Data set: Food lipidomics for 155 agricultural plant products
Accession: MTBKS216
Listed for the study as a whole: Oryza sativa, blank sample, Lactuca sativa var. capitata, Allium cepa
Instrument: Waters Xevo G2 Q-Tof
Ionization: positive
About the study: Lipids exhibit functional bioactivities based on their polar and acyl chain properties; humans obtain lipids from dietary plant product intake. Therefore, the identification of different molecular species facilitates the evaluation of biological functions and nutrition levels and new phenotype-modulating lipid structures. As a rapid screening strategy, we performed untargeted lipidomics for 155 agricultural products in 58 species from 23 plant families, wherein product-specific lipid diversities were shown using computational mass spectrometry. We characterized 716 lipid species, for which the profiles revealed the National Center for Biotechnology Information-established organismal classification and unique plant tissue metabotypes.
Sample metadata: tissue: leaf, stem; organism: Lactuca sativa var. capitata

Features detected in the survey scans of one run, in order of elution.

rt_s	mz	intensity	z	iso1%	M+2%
497	129.1044	4.0e2	-	-	-
497	691.6998	3.5e2	-	-	-
497	167.0346	3.4e2	-	-	-
497	837.7541	2.7e2	-	-	-
497	778.5476	2.4e2	-	-	-
498	477.4522	7.0e2	-	-	-
498	936.8093	5.7e2	-	-	-
498	941.8143	5.2e2	-	-	-
498	619.6289	4.9e2	-	-	-
498	798.7435	4.6e2	-	-	-
498	780.5798	4.5e2	-	-	-
498	171.1453	4.5e2	-	-	-
498	871.5792	3.7e2	-	-	-
498	279.1622	3.5e2	-	-	-
498	838.7671	3.2e2	-	-	-
498	170.1284	1.1e3	-	-	-
498	813.5528	1.0e3	1	41	-
498	169.1314	8.3e2	-	-	-
498	811.5527	7.4e2	1	26	-
498	764.7238	7.3e2	-	-	-
498	763.7151	5.2e2	-	-	-
498	188.9616	4.8e2	-	-	-
498	690.5176	3.5e2	-	-	-
498	823.7561	3.5e2	-	-	-
498	916.8174	3.0e2	-	-	-
498	495.4715	2.5e2	-	-	-
499	429.3769	5.2e2	-	-	-
499	410.3901	5.2e2	-	-	-
499	892.5378	2.4e2	-	-	-
499	941.8390	6.9e2	-	-	-
499	673.6325	6.9e2	-	-	-
499	536.4396	5.8e2	-	-	-
499	149.9324	4.7e2	-	-	-
499	912.8009	4.0e2	-	-	-
499	750.7286	2.5e2	-	-	-
499	149.0242	1.0e3	-	-	-
499	704.6362	7.8e2	1	51	-
499	169.1363	5.2e2	-	-	-
499	188.9581	4.5e2	-	-	-
499	902.8172	4.0e2	-	-	-
499	893.5253	3.2e2	-	-	-
500	633.6451	2.3e2	-	-	-
501	904.7454	9.5e2	1	35	-
501	147.9305	5.2e2	-	-	-
501	968.8394	4.3e2	-	-	-
501	1014.8710	4.1e2	-	-	-
501	713.4876	3.5e2	-	-	-
501	647.6403	3.0e2	-	-	-
501	954.8282	2.8e2	-	-	-
501	919.7217	2.7e2	-	-	-
501	199.1697	2.4e2	-	-	-
502	926.8173	9.5e2	-	-	-
502	903.7381	8.2e2	-	-	-
502	171.1542	6.0e2	-	-	-
502	697.4957	5.4e2	-	-	-
502	634.6559	4.4e2	-	-	-
502	183.1533	3.5e2	-	-	-
502	410.3816	3.5e2	-	-	-
502	151.1251	3.2e2	-	-	-
502	893.5476	3.4e2	-	-	-
502	714.5131	3.0e2	-	-	-
503	696.4889	3.7e2	-	-	-
504	648.6540	5.2e2	1	54	-
504	695.4761	4.4e2	-	-	-
504	697.4792	4.0e2	-	-	-
504	338.3452	2.5e2	-	-	-
505	822.7564	1.0e3	-	-	-
505	427.3775	7.8e2	-	-	-
505	190.9540	3.9e2	-	-	-
505	962.8324	3.3e2	-	-	-
505	873.7686	3.1e2	-	-	-
505	279.1576	3.0e2	-	-	-
505	280.1565	4.0e2	-	-	-
506	712.4922	5.1e2	-	-	-
506	149.0280	3.9e2	-	-	-
506	392.2909	2.7e2	-	-	-
506	928.8230	5.6e2	-	-	-
506	824.7619	3.0e2	-	-	-
507	810.7449	7.1e2	-	-	-
507	758.5580	4.5e2	-	-	-
507	994.8547	4.0e2	-	-	-
507	690.5240	5.0e2	-	-	-
507	756.5614	4.1e2	-	-	-
507	782.6035	2.9e2	-	-	-
508	774.7059	1.0e3	1	64	-
508	892.8325	7.0e2	-	-	-
508	904.7860	5.8e2	1	71	-
508	936.8252	4.4e2	-	-	-
508	183.1469	4.3e2	-	-	-
508	695.4488	2.5e2	-	-	-
509	862.7773	9.6e2	-	-	-
509	870.7158	5.8e2	-	-	-
509	852.7747	4.4e2	-	-	-
509	928.8036	3.9e2	-	-	-
509	919.8498	2.4e2	-	-	-
509	869.6966	1.0e3	-	-	-
509	978.8730	9.2e2	-	-	-
509	810.7551	7.1e2	1	55	-
509	922.8091	5.2e2	-	-	-
509	871.5786	4.7e2	-	-	-
509	933.8308	3.4e2	-	-	-
509	575.4970	3.1e2	-	-	-
509	905.8401	2.8e2	1	62	-
509	410.3967	2.8e2	-	-	-
510	965.8482	9.5e2	1	84	37
510	780.5267	6.8e2	-	-	-
510	878.8181	6.8e2	-	-	-
510	991.8485	6.4e2	-	-	-
510	919.7951	5.1e2	-	-	-
510	903.7934	2.3e2	-	-	-
511	952.8410	4.6e2	-	-	-
511	936.8110	3.5e2	-	-	-
511	864.7930	3.1e2	-	-	-
511	169.1340	5.0e2	-	-	-
511	916.8338	5.0e2	-	-	-
511	199.1689	2.7e2	-	-	-
512	925.7879	8.7e2	1	84	-
512	811.7763	3.8e2	-	-	-
512	916.7909	2.4e2	-	-	-
512	978.8535	2.4e2	-	-	-
512	658.6559	6.4e2	1	66	39
512	964.8402	4.6e2	-	-	-
512	782.5563	3.5e2	-	-	-
513	727.6761	6.8e2	-	-	-
513	863.7942	4.2e2	-	-	-
513	758.5443	2.4e2	-	-	-
514	646.6408	2.9e2	-	-	-
514	714.6783	2.6e2	-	-	-
514	728.6840	7.6e2	1	74	-
514	674.6741	5.0e2	-	-	-
514	727.6441	4.4e2	-	-	-
514	712.6669	4.0e2	-	-	-
514	392.2888	3.9e2	-	-	-
514	714.5140	3.7e2	-	-	-
515	951.8100	6.6e2	-	-	-
515	939.8545	4.4e2	-	-	-
515	673.6595	3.4e2	-	-	-
515	670.6178	3.2e2	-	-	-
515	995.8691	2.8e2	-	-	-
515	660.6775	2.5e2	-	-	-
515	829.6981	9.3e2	-	-	-
515	872.5853	3.6e2	-	-	-
516	915.8287	9.8e2	-	-	-
516	912.8061	5.0e2	-	-	-
516	279.1612	3.2e2	-	-	-
516	793.5131	2.9e2	-	-	-
516	836.7754	8.3e2	-	-	-
516	938.8249	7.4e2	-	-	-
516	758.5653	3.9e2	-	-	-
516	199.1637	3.7e2	-	-	-
516	913.8250	2.8e2	-	-	-
516	928.8357	2.7e2	-	-	-
516	893.5434	2.6e2	-	-	-
516	918.8391	2.5e2	-	-	-
516	976.8498	4.2e2	-	-	-
516	780.5446	3.5e2	-	-	-
516	338.3492	3.1e2	-	-	-
516	688.5043	2.8e2	-	-	-
517	169.1376	7.1e2	-	-	-
517	167.0303	4.9e2	-	-	-
517	171.1340	3.1e2	-	-	-
517	690.5067	2.8e2	-	-	-
517	410.3869	1.1e3	-	-	-
517	745.6523	4.7e2	-	-	-
517	945.8398	2.8e2	-	-	-
517	972.8380	2.6e2	-	-	-
517	917.8341	6.4e2	-	-	-
517	169.1296	6.1e2	-	-	-
517	836.7619	5.9e2	-	-	-
517	207.1568	4.8e2	-	-	-
517	977.8441	3.7e2	-	-	-
517	129.1040	2.3e2	-	-	-
518	994.8449	3.7e2	-	-	-
518	190.9515	3.6e2	-	-	-
518	748.6797	2.5e2	-	-	-
518	829.6980	4.9e2	-	-	-
518	943.8527	4.9e2	1	60	-
518	889.7978	2.4e2	-	-	-
518	714.4946	5.1e2	-	-	-
518	746.6698	5.0e2	-	-	-
518	871.5630	3.6e2	-	-	-
518	392.3039	3.2e2	-	-	-
518	129.1005	2.4e2	-	-	-
518	941.8127	9.1e2	-	-	-
518	905.7533	7.8e2	1	47	-
518	620.6306	5.9e2	-	-	-
518	915.7950	4.9e2	-	-	-
518	888.7791	3.8e2	-	-	-
519	916.8242	8.5e2	-	-	-
519	707.6495	3.8e2	-	-	-
519	536.4392	3.8e2	-	-	-
519	795.5229	3.1e2	-	-	-
519	171.1540	2.8e2	-	-	-
519	712.4939	3.4e2	-	-	-
519	929.8204	3.2e2	1	94	-
519	994.8767	2.8e2	-	-	-
519	690.6339	6.5e2	-	-	-
519	928.8368	4.7e2	-	-	-
519	944.8406	4.2e2	-	-	-
519	927.8009	3.4e2	-	-	-
